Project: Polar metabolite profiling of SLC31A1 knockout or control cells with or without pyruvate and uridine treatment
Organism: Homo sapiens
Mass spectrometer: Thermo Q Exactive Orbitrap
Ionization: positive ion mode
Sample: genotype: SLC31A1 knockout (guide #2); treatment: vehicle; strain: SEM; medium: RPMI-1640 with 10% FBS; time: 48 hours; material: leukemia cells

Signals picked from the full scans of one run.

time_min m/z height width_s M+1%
13.17 338.071 1.5e5 15 -
13.17 359.000 3.2e4 9 -
13.19 343.026 1.1e5 14 -
13.19 193.143 3.0e4 342 -
13.22 406.096 6.6e4 17 -
13.22 411.052 3.6e4 19 -
13.25 988.463 2.9e4 22 -
13.27 184.181 1.8e5 407 -
13.30 347.071 1.1e5 15 -
13.30 380.128 5.1e4 12 -
13.30 654.128 3.1e4 19 -
13.32 194.045 1.9e5 12 9
13.32 441.133 3.7e4 12 -
13.32 388.021 3.6e4 14 -
13.32 362.029 3.4e4 11 -
13.32 425.139 3.0e4 9 -
13.35 665.126 4.2e5 9 27
13.35 83.060 4.1e5 37 -
13.35 276.071 2.1e5 12 -
13.35 366.039 1.9e5 14 11
13.35 286.055 1.4e5 12 -
13.35 212.055 1.3e5 12 -
13.35 258.061 9.6e4 12 -
13.35 339.102 5.0e4 11 -
13.35 240.050 4.3e4 12 -
13.35 407.053 3.8e4 12 -
13.35 166.050 3.8e4 15 -
13.35 382.013 3.3e4 14 -
13.35 176.034 3.2e4 12 -
13.35 422.035 3.0e4 17 -
13.38 203.103 4.2e5 66 -
13.38 481.081 7.2e4 23 -
13.38 385.071 5.2e4 15 -
13.40 147.076 1.2e5 40 -
13.40 988.818 4.9e4 8 -
13.43 456.097 7.0e4 20 26
13.43 988.640 5.9e4 5 -
13.45 988.703 5.6e4 23 -
13.48 204.106 3.9e4 57 -
13.56 246.181 1.1e5 25 -
13.58 199.091 4.2e4 25 -
13.58 84.081 2.9e4 40 -
13.61 147.113 4.2e5 14 7
13.61 154.124 1.1e5 20 -
13.63 349.039 7.5e4 20 -
13.63 137.116 4.7e4 19 -
13.63 90.094 4.1e4 19 -
13.66 393.003 4.4e4 20 -
13.68 412.071 4.6e4 17 -
13.68 386.995 4.3e4 17 -
13.68 394.096 3.4e4 17 -
13.71 366.065 3.2e5 20 15
13.71 371.021 1.5e5 20 18
13.71 136.100 4.5e4 22 -
13.87 779.694 6.4e4 31 -
13.87 857.462 5.9e4 12 -
13.89 118.086 3.8e5 20 -
13.89 857.561 3.8e4 31 -
13.92 343.026 6.9e4 14 -
13.92 560.106 6.6e4 22 -
13.92 714.721 6.6e4 20 -
13.92 401.031 4.4e4 32 -
13.94 779.785 6.0e4 22 -
13.94 321.044 4.6e4 15 -
13.97 70.065 1.3e5 8 -
13.97 627.116 4.4e4 17 -
13.97 857.362 3.9e4 28 -
13.97 281.029 3.6e4 28 -
13.99 710.073 8.1e4 8 -
13.99 124.041 3.7e4 247 -
13.99 393.289 3.5e4 370 -
13.99 628.130 3.0e4 99 -
14.02 714.638 8.5e4 15 -
14.02 709.786 6.5e4 14 -
14.02 709.929 6.2e4 26 -
14.02 714.972 4.9e4 23 -
14.02 185.165 4.3e4 60 -
14.02 857.161 3.0e4 15 -
14.05 175.111 2.6e5 12 -
14.05 175.180 1.1e5 14 -
14.05 779.511 6.9e4 45 -
14.05 779.420 6.5e4 28 -
14.05 175.131 6.0e4 20 -
14.05 484.092 4.1e4 14 -
14.05 715.056 3.4e4 15 -
14.05 74.023 3.1e4 14 -
14.05 322.909 3.0e4 32 -
14.07 175.057 1.1e5 20 -
14.07 138.105 1.0e5 22 -
14.07 175.108 8.7e4 26 -
14.07 75.075 6.4e4 11 -
14.07 175.103 4.1e4 15 -
14.07 290.269 3.7e4 336 -
14.07 396.075 3.3e4 34 -
14.10 184.130 1.6e5 22 -
14.10 116.071 1.1e5 33 -
14.10 185.118 7.8e4 12 -
14.10 779.602 7.1e4 32 -
14.10 218.186 7.1e4 26 -
14.10 157.108 6.2e4 22 -
14.10 89.071 5.2e4 248 -
14.10 248.124 5.1e4 93 -
14.10 238.115 4.9e4 20 -
14.10 179.090 4.7e4 20 -
14.10 198.185 3.1e4 50 -
14.10 237.196 3.0e4 215 -
14.12 197.101 3.9e5 25 9
14.12 130.097 3.4e5 22 -
14.12 175.127 2.6e5 23 -
14.12 175.125 2.0e5 19 -
14.12 70.065 1.9e5 19 -
14.12 207.109 1.3e5 22 -
14.12 175.129 1.1e5 20 -
14.12 163.071 1.1e5 104 -
14.12 253.096 8.6e4 22 -
14.12 714.805 7.0e4 11 -
14.12 187.131 6.2e4 22 -
14.12 313.143 5.0e4 419 -
14.12 210.196 4.9e4 414 -
14.12 219.109 4.3e4 20 -
14.12 175.095 3.5e4 15 -
14.12 73.063 3.4e4 25 -
14.12 200.165 3.2e4 260 -
14.12 391.051 3.1e4 28 -
14.12 227.212 3.1e4 285 -
14.15 219.083 1.4e5 20 -
14.15 175.059 8.8e4 12 -
14.15 213.075 3.5e4 23 -
14.17 175.111 2.3e5 26 -
14.17 185.119 7.6e4 23 -
14.17 212.212 6.7e4 414 -
14.17 159.149 5.0e4 271 -
14.17 229.091 4.3e4 17 -
14.17 74.023 4.1e4 9 -
14.17 175.134 3.7e4 23 -
14.17 185.060 3.5e4 25 -
14.17 147.055 3.2e4 213 -
14.20 167.104 9.6e4 25 -
14.20 175.182 6.3e4 11 -
14.20 714.554 5.1e4 28 114
14.23 521.063 8.2e4 19 28
14.23 214.180 3.8e4 152 -
14.23 543.046 3.0e4 8 -
14.25 154.044 6.1e4 477 -
14.25 186.197 5.0e4 347 -
14.25 827.918 4.2e4 39 -
14.25 119.090 3.0e4 212 -
14.28 227.183 3.5e4 277 -
14.33 118.086 4.2e5 11 -
14.33 294.227 3.6e4 370 -
14.36 202.180 4.5e4 420 -
14.38 229.199 4.5e4 354 -
14.38 142.123 3.0e4 327 -
14.41 526.104 8.1e4 40 -
14.41 714.638 3.8e4 9 -
14.46 531.059 3.9e4 37 -
14.51 70.065 5.2e4 14 -
14.51 419.061 3.9e4 17 -
14.54 189.135 8.4e4 20 -
14.54 241.155 4.6e4 388 -
14.54 229.129 3.3e4 51 -
14.67 118.086 3.5e5 20 -
14.67 456.937 1.1e5 19 17
14.69 415.008 3.1e4 339 -
14.77 83.060 3.6e5 22 -
14.80 190.119 8.3e4 54 -
14.85 257.933 7.0e4 23 -
14.90 157.134 6.5e4 479 -
14.90 208.154 4.0e4 414 -
14.92 118.086 2.9e5 19 -
14.98 505.063 5.7e4 16 -
15.00 129.066 7.4e4 102 -
15.03 552.101 2.9e4 25 -
15.08 83.060 3.1e5 47 -
15.08 221.113 6.3e4 39 -
15.16 498.109 5.6e4 37 -
15.18 798.992 4.3e4 26 39
15.18 212.165 3.3e4 164 -
15.21 709.786 3.1e4 43 -
15.23 118.086 3.2e5 9 -
15.34 118.086 3.1e5 11 -
15.36 172.133 1.2e5 446 -
15.36 289.248 3.1e4 87 -
15.52 170.118 4.5e4 392 -
15.54 118.086 2.8e5 9 -
15.57 128.954 3.2e5 54 -
15.62 119.082 3.6e4 68 -
15.67 709.929 4.1e4 14 -
15.70 118.086 3.2e5 14 -
15.75 139.123 4.0e5 33 -
15.75 221.003 6.3e4 11 -
15.80 128.953 3.8e5 23 -
15.86 176.092 3.3e4 208 -
15.88 83.060 2.7e5 26 -
15.91 206.113 1.1e5 31 12
15.96 118.086 3.0e5 9 -
15.99 552.101 4.1e4 19 -
16.01 256.984 3.6e4 123 -
16.04 236.124 7.8e4 33 -
16.11 266.134 3.0e4 57 -
16.14 144.077 3.4e4 40 -
16.17 346.981 3.8e4 146 -
16.22 139.123 4.1e5 8 -
16.22 118.086 3.7e5 14 -
16.22 146.092 1.1e5 22 -
16.30 139.123 4.0e5 30 -
16.30 367.092 3.6e4 39 -
16.37 162.087 1.0e5 48 -
16.40 118.086 3.6e5 11 -
16.40 322.909 5.5e4 162 -
16.40 352.970 3.5e4 141 -
16.45 180.044 9.7e4 350 -
16.48 141.051 3.9e4 189 -
16.55 274.994 7.5e4 135 -
16.55 220.925 3.0e4 219 -
16.58 400.886 5.1e4 149 -
16.58 293.004 4.0e4 127 -
16.63 139.018 8.9e4 393 -
16.66 828.418 3.2e4 22 -
16.71 163.071 1.1e5 36 -
16.71 280.983 4.4e4 176 -
16.74 278.903 3.4e4 145 -
16.76 440.942 6.1e4 22 -
16.79 221.003 4.7e4 30 -
16.79 114.055 3.1e4 169 -
16.84 129.139 2.3e5 104 -
16.87 248.197 3.2e4 180 -
16.89 139.123 3.4e5 168 -
16.89 142.948 6.1e4 200 -
16.92 158.165 1.8e5 117 -
16.94 393.946 7.2e4 121 -
17.07 75.055 5.6e4 452 -
17.07 198.001 4.8e4 123 -
17.10 182.077 1.4e5 287 -
17.10 452.880 7.2e4 110 24
17.10 304.899 3.4e4 129 -
17.15 378.899 4.5e4 112 -
17.18 297.959 7.8e4 103 16
17.20 166.090 3.3e5 34 -
17.20 143.040 1.7e5 160 -
17.20 197.017 1.0e5 135 -
17.20 375.936 8.0e4 134 -
17.20 137.050 3.5e4 61 -
17.23 351.936 9.4e4 127 -
17.23 221.017 6.6e4 214 -
17.23 119.040 4.5e4 101 -
17.23 244.933 3.9e4 157 -
17.23 709.786 3.5e4 37 -
17.25 165.080 4.6e4 20 -
17.25 120.972 3.5e4 90 -
17.28 374.902 1.7e5 78 -
17.28 166.084 4.1e4 31 -
17.28 163.033 3.8e4 152 -
17.31 89.107 1.5e5 159 -
17.31 315.969 7.2e4 79 -
17.31 239.027 4.2e4 127 -
17.33 135.076 9.7e4 39 -
17.33 179.061 5.8e4 78 -
17.33 165.094 3.6e4 20 -
17.36 167.091 5.4e4 30 -
17.38 273.960 4.7e4 90 -
17.38 122.006 3.9e4 171 -
17.38 140.959 3.6e4 99 -
17.41 418.892 4.8e4 51 -
17.41 344.891 3.3e4 81 -
17.44 438.840 5.8e4 48 22
17.44 422.865 5.0e4 42 -
17.44 203.956 3.6e4 56 -
17.44 219.983 3.3e4 44 -
17.46 186.944 1.6e5 39 13
17.46 296.925 1.3e5 42 -
17.46 164.930 8.8e4 48 -
17.46 266.914 4.1e4 17 -
17.46 400.855 3.8e4 8 -
17.46 268.893 3.1e4 11 -
17.49 161.050 1.6e5 117 -
17.49 362.897 6.8e4 11 -
17.49 398.871 6.1e4 9 -
17.49 218.949 6.1e4 19 -
17.49 202.934 4.2e4 14 -
17.49 308.885 3.1e4 12 -
17.49 300.897 3.1e4 12 -
17.51 570.807 4.4e4 11 -
17.51 396.846 4.0e4 9 -
17.51 266.897 3.2e4 9 -
17.54 676.766 3.8e4 6 -
17.59 315.174 4.3e4 387 -
17.62 452.321 3.9e4 126 -
17.64 352.899 3.9e4 9 -
17.64 425.286 3.8e4 6 -
17.67 199.181 1.1e5 513 -
17.67 147.168 8.4e4 37 -
17.69 83.060 3.8e5 149 -
17.69 286.928 1.7e5 37 -
17.72 132.066 3.2e5 297 -
17.72 172.153 9.8e4 486 -
17.72 273.167 9.1e4 6 -
17.74 128.943 2.8e5 28 -
17.74 168.938 2.0e5 35 -
17.74 152.047 2.0e5 494 -
17.74 294.872 1.4e5 9 -
17.74 250.891 1.3e5 10 -
17.74 70.753 1.0e5 16 -
17.74 77.642 8.5e4 21 -
17.74 175.090 7.5e4 9 -
17.76 84.963 3.3e5 10 -
17.76 226.905 2.4e5 12 -
17.76 302.904 1.4e5 31 -
17.76 91.420 8.2e4 7 -
17.79 292.876 3.1e5 23 -
17.79 897.751 2.7e5 23 -
17.79 721.773 2.3e5 26 -
17.79 298.921 2.2e5 22 -
17.79 616.809 1.5e5 31 -
17.79 812.798 1.3e5 18 -
17.81 593.830 3.7e5 21 -
17.81 667.789 3.3e5 13 -
17.81 886.758 2.9e5 26 -
17.81 889.739 2.7e5 18 -
17.81 870.694 2.3e5 23 -
17.81 972.715 2.2e5 21 -
17.81 843.294 2.0e5 19 -
17.81 823.290 1.8e5 23 -
17.81 532.833 1.6e5 25 -
17.81 464.855 1.5e5 19 -
17.81 88.978 1.4e5 10 -
17.81 82.089 1.3e5 19 -
17.81 341.048 1.2e5 26 -
17.81 296.926 1.2e5 29 -
17.81 254.932 8.7e4 10 -
17.84 687.795 4.3e5 19 -
17.84 678.775 3.5e5 9 -
17.84 739.810 3.4e5 23 -
17.84 128.967 3.4e5 18 -
17.84 718.828 3.0e5 13 -
17.84 488.868 2.9e5 12 -
17.84 381.902 2.7e5 26 -
17.84 104.992 2.5e5 21 -
17.84 561.826 2.5e5 21 -
17.84 801.308 2.4e5 19 140
17.84 611.864 2.2e5 23 57
17.84 274.787 1.9e5 12 -
17.84 275.029 1.9e5 13 -
17.84 75.200 1.8e5 19 -
17.84 128.974 1.7e5 25 -
17.84 765.732 1.5e5 22 -
17.84 553.312 1.3e5 12 -
17.84 408.868 1.2e5 10 -
17.84 100.752 1.1e5 13 -
17.84 77.204 1.0e5 22 -
17.84 74.060 8.8e4 87 -
17.86 729.788 3.8e5 9 -
17.86 645.807 3.7e5 22 -
17.86 398.883 3.4e5 31 -
17.86 601.846 3.3e5 9 -
17.86 554.812 3.2e5 16 -
17.86 466.840 3.2e5 23 -
17.86 356.912 3.1e5 23 -
17.86 848.710 2.8e5 21 -
17.86 888.733 2.6e5 19 -
17.86 976.660 2.5e5 16 -
17.86 678.761 2.3e5 21 -
17.86 234.820 2.3e5 15 -
17.86 462.877 2.2e5 25 -
17.86 739.308 2.0e5 21 -
17.86 203.223 1.9e5 153 -
17.86 689.767 1.8e5 18 -
17.86 217.104 1.7e5 13 -
17.86 708.306 1.7e5 22 -
17.86 747.825 1.6e5 23 -
17.86 421.900 1.5e5 18 -
17.86 248.931 1.4e5 18 -
17.86 122.096 1.2e5 16 -
17.86 355.928 9.3e4 18 -
17.89 250.949 4.1e5 26 -
17.89 84.963 3.9e5 18 -
17.89 625.782 3.7e5 21 -
17.89 969.771 3.6e5 23 -
17.89 910.716 3.3e5 25 -
17.89 583.808 2.9e5 23 -
17.89 854.286 2.6e5 16 -
17.89 885.288 2.6e5 21 -
17.89 709.777 2.5e5 13 -
17.89 980.261 2.3e5 18 -
17.89 907.271 2.2e5 18 -
17.89 526.831 2.2e5 15 -
17.89 72.758 2.0e5 25 -
17.89 896.280 2.0e5 23 -
17.89 949.259 2.0e5 19 -
17.89 697.315 2.0e5 16 -
17.89 941.712 1.9e5 22 -
17.89 663.844 1.8e5 16 -
17.89 700.761 1.8e5 13 -
17.89 70.754 1.5e5 18 -
17.89 226.936 1.5e5 32 -
17.89 184.181 1.0e5 90 -
17.89 91.420 1.0e5 12 -
17.89 85.219 9.7e4 28 -
17.91 802.777 4.2e5 23 -
17.91 499.827 3.7e5 18 -
